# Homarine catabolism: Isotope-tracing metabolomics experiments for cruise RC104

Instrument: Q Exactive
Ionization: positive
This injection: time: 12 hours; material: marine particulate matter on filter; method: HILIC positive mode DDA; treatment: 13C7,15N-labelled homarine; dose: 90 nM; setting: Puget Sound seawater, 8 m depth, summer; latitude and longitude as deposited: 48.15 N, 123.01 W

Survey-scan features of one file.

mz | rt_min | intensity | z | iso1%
226.1799 | 18.48 | 6.7e3 | - | -
170.0682 | 18.50 | 8.6e3 | - | -
88.1125 | 18.50 | 8.0e3 | - | -
156.9825 | 18.53 | 2.4e4 | - | -
336.3257 | 18.53 | 8.6e3 | - | -
147.0076 | 18.53 | 7.0e3 | - | -
109.1014 | 18.55 | 8.0e3 | - | -
179.0636 | 18.55 | 7.9e3 | - | -
102.0665 | 18.55 | 7.3e3 | - | -
198.0090 | 18.58 | 3.4e4 | - | -
84.0813 | 18.58 | 2.8e4 | - | -
315.0033 | 18.58 | 8.0e3 | - | -
106.0528 | 18.58 | 6.8e3 | - | -
142.0479 | 18.60 | 1.5e4 | - | -
134.0963 | 18.60 | 7.0e3 | - | -
123.3942 | 18.62 | 1.2e4 | - | -
117.1024 | 18.62 | 8.7e3 | - | -
74.5312 | 18.62 | 7.1e3 | - | -
245.0198 | 18.62 | 6.7e3 | - | -
300.9653 | 18.65 | 7.7e3 | - | -
257.1526 | 18.65 | 6.8e3 | - | -
128.0706 | 18.67 | 1.2e4 | - | -
224.9872 | 18.67 | 1.0e4 | - | -
172.9582 | 18.67 | 7.3e3 | - | -
130.0863 | 18.70 | 2.5e4 | - | -
99.0920 | 18.70 | 8.0e3 | - | -
354.9772 | 18.70 | 7.5e3 | - | -
147.1126 | 18.72 | 4.5e4 | - | -
165.0507 | 18.72 | 8.4e3 | - | -
150.0266 | 18.72 | 7.6e3 | - | -
220.9899 | 18.74 | 7.8e3 | - | -
345.9155 | 18.74 | 7.6e3 | - | -
181.9942 | 18.77 | 8.2e3 | - | -
539.8725 | 18.77 | 7.7e3 | - | -
167.0126 | 18.77 | 7.3e3 | - | -
470.9377 | 18.77 | 6.9e3 | - | -
123.0551 | 18.79 | 1.2e4 | - | -
123.1122 | 18.79 | 6.9e3 | - | -
187.1262 | 18.79 | 6.7e3 | - | -
91.0295 | 18.81 | 2.2e4 | - | -
125.1073 | 18.81 | 9.7e3 | - | -
286.9852 | 18.81 | 8.0e3 | - | -
98.9887 | 18.81 | 6.7e3 | - | -
243.2064 | 18.84 | 9.1e3 | - | -
226.1588 | 18.86 | 9.0e3 | - | -
229.1989 | 18.86 | 8.4e3 | - | -
178.0824 | 18.86 | 7.8e3 | - | -
149.0596 | 18.86 | 6.8e3 | - | -
290.2686 | 18.89 | 8.6e3 | - | -
118.1227 | 18.89 | 7.5e3 | - | -
198.0094 | 18.91 | 3.6e4 | - | -
398.9671 | 18.91 | 1.7e4 | - | -
346.9495 | 18.91 | 1.6e4 | - | -
162.1276 | 18.91 | 8.4e3 | - | -
280.9986 | 18.91 | 7.8e3 | - | -
115.0602 | 18.93 | 9.7e3 | - | -
468.9046 | 18.96 | 7.3e3 | - | -
181.1626 | 18.96 | 7.0e3 | - | -
301.9854 | 18.98 | 2.5e4 | - | -
99.0556 | 18.98 | 1.0e4 | - | -
198.0089 | 19.00 | 4.0e4 | - | -
183.0349 | 19.00 | 1.1e4 | - | -
163.0752 | 19.00 | 9.2e3 | - | -
123.1168 | 19.00 | 8.6e3 | - | -
242.9955 | 19.00 | 7.0e3 | - | -
142.0480 | 19.03 | 1.6e4 | - | -
247.1650 | 19.03 | 1.2e4 | - | -
73.0654 | 19.03 | 8.1e3 | - | -
123.3943 | 19.05 | 1.1e4 | - | -
123.0654 | 19.05 | 7.9e3 | - | -
122.9698 | 19.05 | 6.9e3 | - | -
244.1905 | 19.07 | 7.3e3 | - | -
221.9866 | 19.07 | 7.0e3 | - | -
127.0866 | 19.07 | 6.9e3 | - | -
303.9586 | 19.10 | 1.1e4 | - | -
500.9477 | 19.10 | 7.9e3 | - | -
119.0397 | 19.12 | 3.7e4 | - | -
101.0794 | 19.12 | 7.5e3 | - | -
273.9393 | 19.12 | 6.9e3 | - | -
238.9878 | 19.15 | 3.2e4 | - | -
91.0295 | 19.15 | 1.8e4 | - | -
259.0079 | 19.15 | 7.2e3 | - | -
301.9868 | 19.17 | 2.2e4 | - | -
199.9959 | 19.17 | 8.4e3 | - | -
229.0720 | 19.19 | 8.9e3 | - | -
111.5410 | 19.19 | 8.0e3 | - | -
642.8868 | 19.22 | 7.5e3 | - | -
309.9533 | 19.22 | 7.4e3 | - | -
203.9555 | 19.22 | 7.2e3 | - | -
286.9852 | 19.22 | 6.8e3 | - | -
295.9776 | 19.22 | 6.7e3 | - | -
187.1263 | 19.24 | 8.2e3 | - | -
315.9983 | 19.24 | 7.5e3 | - | -
216.0052 | 19.24 | 6.8e3 | - | -
225.9839 | 19.26 | 1.1e4 | - | -
283.9537 | 19.26 | 8.9e3 | - | -
330.9750 | 19.26 | 6.7e3 | - | -
353.9806 | 19.29 | 9.2e3 | - | -
165.0303 | 19.29 | 6.7e3 | - | -
156.9825 | 19.31 | 2.5e4 | - | -
142.0480 | 19.31 | 1.7e4 | - | -
77.0392 | 19.31 | 1.4e4 | - | -
123.3938 | 19.31 | 1.1e4 | - | -
144.0309 | 19.31 | 8.5e3 | - | -
648.8847 | 19.31 | 8.3e3 | - | -
197.9718 | 19.34 | 1.1e4 | - | -
142.1226 | 19.34 | 8.1e3 | - | -
255.0972 | 19.34 | 7.1e3 | - | -
409.9836 | 19.34 | 6.7e3 | - | -
112.0871 | 19.36 | 1.3e4 | - | -
183.0807 | 19.36 | 9.4e3 | - | -
123.1123 | 19.36 | 6.9e3 | - | -
198.0091 | 19.39 | 3.8e4 | - | -
512.8945 | 19.39 | 1.3e4 | - | -
238.1145 | 19.39 | 7.3e3 | - | -
123.0314 | 19.41 | 2.2e4 | - | -
162.9289 | 19.41 | 1.3e4 | - | -
93.0218 | 19.41 | 8.9e3 | - | -
384.4024 | 19.41 | 7.0e3 | - | -
336.3256 | 19.41 | 6.9e3 | - | -
222.0239 | 19.43 | 1.3e4 | - | -
145.0970 | 19.43 | 7.2e3 | - | -
123.0552 | 19.46 | 1.0e4 | - | -
289.9839 | 19.46 | 7.3e3 | - | -
129.1135 | 19.48 | 9.3e3 | - | -
107.0858 | 19.48 | 8.5e3 | - | -
176.1158 | 19.48 | 8.3e3 | - | -
86.0799 | 19.48 | 8.0e3 | - | -
308.9901 | 19.48 | 8.0e3 | - | -
416.9775 | 19.48 | 7.4e3 | - | -
452.9271 | 19.48 | 6.8e3 | - | -
253.9645 | 19.51 | 3.4e4 | - | -
253.9520 | 19.51 | 8.5e3 | - | -
543.9409 | 19.51 | 8.2e3 | - | -
243.0162 | 19.51 | 6.9e3 | - | -
294.9785 | 19.51 | 6.8e3 | - | -
164.0532 | 19.53 | 1.2e4 | - | -
149.1171 | 19.53 | 1.1e4 | - | -
172.1159 | 19.53 | 8.2e3 | - | -
88.0875 | 19.55 | 7.3e3 | - | -
127.0978 | 19.58 | 2.8e4 | - | -
153.0505 | 19.58 | 9.3e3 | - | -
101.1076 | 19.58 | 9.0e3 | - | -
180.9974 | 19.58 | 7.1e3 | - | -
244.1905 | 19.58 | 6.9e3 | - | -
220.9898 | 19.60 | 8.5e3 | - | -
358.2007 | 19.60 | 7.4e3 | - | -
181.1625 | 19.60 | 7.3e3 | - | -
304.9365 | 19.62 | 1.1e4 | - | -
300.9652 | 19.62 | 9.3e3 | - | -
187.1075 | 19.62 | 8.1e3 | - | -
226.1799 | 19.62 | 7.2e3 | - | -
558.9172 | 19.65 | 1.0e4 | - | -
111.5410 | 19.65 | 9.1e3 | - | -
649.8813 | 19.65 | 8.0e3 | - | -
100.0509 | 19.65 | 7.9e3 | - | -
143.1542 | 19.65 | 7.7e3 | - | -
219.1087 | 19.65 | 7.3e3 | - | -
245.9683 | 19.65 | 6.7e3 | - | -
130.0975 | 19.69 | 2.0e4 | - | -
122.6881 | 19.69 | 1.1e4 | - | -
123.3940 | 19.69 | 1.1e4 | - | -
286.9851 | 19.69 | 7.3e3 | - | -
383.3991 | 19.72 | 2.6e4 | - | -
290.2686 | 19.72 | 8.0e3 | - | -
669.8644 | 19.72 | 7.9e3 | - | -
191.9569 | 19.72 | 7.0e3 | - | -
142.0479 | 19.74 | 1.4e4 | - | -
123.0655 | 19.74 | 8.7e3 | - | -
104.0494 | 19.74 | 7.5e3 | - | -
254.9653 | 19.77 | 1.2e4 | - | -
390.9391 | 19.77 | 1.1e4 | - | -
179.0636 | 19.77 | 8.9e3 | - | -
123.0490 | 19.79 | 3.2e4 | - | -
361.9189 | 19.79 | 1.1e4 | - | -
165.0507 | 19.79 | 7.6e3 | - | -
499.9508 | 19.79 | 6.8e3 | - | -
156.9825 | 19.81 | 2.3e4 | - | -
106.0378 | 19.81 | 9.5e3 | - | -
105.0742 | 19.81 | 8.8e3 | - | -
144.0309 | 19.81 | 8.6e3 | - | -
253.9520 | 19.81 | 8.1e3 | - | -
202.9969 | 19.81 | 7.2e3 | - | -
252.1439 | 19.81 | 7.1e3 | - | -
142.0478 | 19.83 | 1.3e4 | - | -
178.9626 | 19.83 | 9.4e3 | - | -
415.9811 | 19.83 | 9.3e3 | - | -
188.9232 | 19.83 | 9.0e3 | - | -
123.1168 | 19.83 | 8.0e3 | - | -
161.0500 | 19.86 | 8.8e3 | - | -
256.9755 | 19.86 | 8.3e3 | - | -
274.2737 | 19.88 | 8.2e3 | - | -
199.9959 | 19.90 | 8.9e3 | - | -
151.1310 | 19.90 | 7.5e3 | - | -
308.9900 | 19.90 | 7.3e3 | - | -
301.9863 | 19.93 | 1.7e4 | - | -
294.9785 | 19.93 | 7.9e3 | - | -
169.1221 | 19.93 | 7.6e3 | - | -
272.1424 | 19.93 | 7.3e3 | - | -
83.0393 | 19.95 | 9.3e3 | - | -
